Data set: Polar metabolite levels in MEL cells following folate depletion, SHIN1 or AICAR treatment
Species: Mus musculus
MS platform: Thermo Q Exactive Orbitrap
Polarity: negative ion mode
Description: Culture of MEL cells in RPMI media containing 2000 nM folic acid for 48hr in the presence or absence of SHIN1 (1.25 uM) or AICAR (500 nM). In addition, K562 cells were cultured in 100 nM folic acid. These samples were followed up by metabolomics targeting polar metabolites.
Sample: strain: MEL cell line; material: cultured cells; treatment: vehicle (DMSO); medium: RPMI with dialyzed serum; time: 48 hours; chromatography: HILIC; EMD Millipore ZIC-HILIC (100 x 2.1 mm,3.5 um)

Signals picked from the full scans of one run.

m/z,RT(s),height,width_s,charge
276.853,1099,6.2e6,16,1
72.970,1099,4.9e6,10,-
480.737,1099,1.2e6,13,1
358.799,1101,3.0e6,16,1
320.843,1101,1.1e6,16,1
116.959,1102,2.1e7,28,1
160.949,1102,7.1e6,25,1
198.905,1102,3.8e6,22,1
154.915,1102,3.7e6,22,-
94.980,1102,3.0e6,35,-
95.985,1102,2.5e6,13,-
238.859,1102,2.4e6,19,-
139.975,1102,2.1e6,17,-
414.765,1102,1.1e6,14,1
72.970,1104,4.7e6,15,-
95.986,1105,1.7e6,10,1
236.861,1107,1.1e7,19,1
292.827,1107,2.5e6,16,-
336.817,1107,1.6e6,16,1
374.773,1107,1.3e6,15,1
94.980,1121,2.7e6,7,-
94.980,1129,2.7e6,9,-
94.980,1166,2.6e6,48,-
94.980,1208,2.6e6,34,-
94.980,1234,2.5e6,27,-
94.980,1256,2.7e6,12,-
